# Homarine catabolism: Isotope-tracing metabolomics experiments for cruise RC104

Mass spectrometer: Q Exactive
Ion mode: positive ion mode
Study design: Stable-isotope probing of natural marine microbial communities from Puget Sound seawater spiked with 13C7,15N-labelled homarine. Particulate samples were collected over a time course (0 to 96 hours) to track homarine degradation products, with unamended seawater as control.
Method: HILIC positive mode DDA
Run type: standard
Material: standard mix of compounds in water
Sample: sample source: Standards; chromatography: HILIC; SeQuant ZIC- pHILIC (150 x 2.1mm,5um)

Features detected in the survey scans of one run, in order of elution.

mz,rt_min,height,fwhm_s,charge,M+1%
201.994,16.63,6.8e3,16,-,-
269.162,16.66,1.2e4,18,-,-
88.089,16.66,1.0e4,37,-,-
512.895,16.66,7.9e3,10,-,-
96.024,16.66,7.7e3,18,-,-
375.943,16.66,7.4e3,13,-,-
141.022,16.66,7.0e3,13,-,-
83.038,16.68,9.2e3,13,-,-
243.008,16.68,8.4e3,56,-,-
317.953,16.70,8.6e3,79,-,-
112.088,16.70,7.9e3,53,-,-
207.098,16.72,3.6e4,29,-,-
224.979,16.72,7.6e3,12,-,-
327.944,16.72,7.4e3,24,-,-
135.085,16.75,1.9e4,25,-,-
403.938,16.75,7.9e3,14,-,-
141.005,16.75,6.8e3,27,-,-
196.093,16.77,1.4e4,22,-,-
115.059,16.77,8.2e3,51,-,-
142.086,16.79,1.2e4,32,-,-
138.066,16.79,7.9e3,94,-,-
246.021,16.79,6.7e3,25,-,-
128.071,16.82,3.0e4,33,-,-
177.087,16.82,1.3e4,14,-,-
185.090,16.82,1.1e4,19,-,-
195.059,16.82,6.9e3,14,-,-
159.113,16.84,3.3e4,27,-,-
189.123,16.84,1.7e4,31,-,-
242.081,16.84,1.1e4,33,-,-
115.087,16.87,3.0e4,25,-,-
101.079,16.87,1.1e4,56,-,-
199.180,16.87,8.2e3,22,-,-
223.050,16.87,6.8e3,13,-,-
226.104,16.89,2.3e4,25,-,-
144.066,16.89,1.5e4,24,-,-
134.101,16.89,1.1e4,19,-,-
144.102,16.89,8.5e3,35,-,-
95.546,16.89,8.1e3,22,-,-
83.536,16.89,7.8e3,8,-,-
290.269,16.89,7.7e3,53,-,-
109.101,16.91,8.0e3,17,-,-
378.955,16.91,7.2e3,38,-,-
165.051,16.91,7.1e3,29,-,-
114.055,16.93,1.2e4,35,-,-
166.073,16.93,7.8e3,8,-,-
179.010,16.93,6.8e3,14,-,-
512.895,16.96,9.6e3,28,-,-
158.154,16.98,9.0e3,66,-,-
436.342,16.98,8.0e3,15,-,-
375.943,16.98,7.9e3,52,-,-
82.066,17.00,1.6e4,27,-,-
146.081,17.00,1.2e4,42,-,-
453.974,17.00,6.5e3,33,-,-
104.037,17.03,8.9e3,18,-,-
403.938,17.05,9.2e3,9,-,-
112.088,17.05,8.6e3,21,-,-
100.040,17.05,8.5e3,130,-,-
221.987,17.05,7.2e3,22,-,-
433.933,17.05,7.2e3,47,-,-
243.207,17.07,6.8e3,32,-,-
100.051,17.07,6.8e3,14,-,-
273.964,17.10,9.4e3,73,-,-
106.053,17.10,7.7e3,32,-,-
269.974,17.10,7.5e3,32,-,-
174.124,17.10,7.4e3,77,-,-
161.999,17.10,7.0e3,55,-,-
202.922,17.12,1.2e4,94,-,-
88.089,17.12,1.1e4,66,-,-
208.170,17.12,7.1e3,19,-,-
114.956,17.14,1.2e4,110,-,-
73.078,17.14,9.2e3,19,-,-
200.997,17.14,7.7e3,23,-,-
223.050,17.14,7.5e3,17,-,-
95.040,17.17,8.9e3,53,-,-
83.536,17.17,7.3e3,12,-,-
201.994,17.19,1.2e4,23,-,-
198.128,17.19,8.1e3,58,-,-
213.925,17.19,7.6e3,21,-,-
420.332,17.19,7.4e3,22,-,-
254.999,17.19,7.1e3,8,-,-
83.086,17.19,6.9e3,28,-,-
202.031,17.21,8.2e3,56,-,-
449.911,17.21,7.7e3,28,-,-
162.128,17.21,7.0e3,42,-,-
182.966,17.21,6.8e3,15,-,-
201.001,17.21,6.7e3,22,-,-
312.112,17.24,1.2e4,44,-,-
81.521,17.24,8.0e3,11,-,-
123.394,17.24,6.6e3,32,-,-
260.021,17.26,9.8e3,131,-,-
165.051,17.26,8.2e3,17,-,-
142.003,17.26,7.6e3,51,-,-
109.102,17.26,7.1e3,25,-,-
142.005,17.28,7.5e3,12,-,-
186.185,17.28,7.5e3,33,-,-
218.949,17.28,7.5e3,10,-,-
98.060,17.30,8.6e3,15,-,-
158.986,17.30,7.9e3,42,-,-
222.024,17.33,1.2e4,157,-,-
352.980,17.33,8.1e3,19,-,-
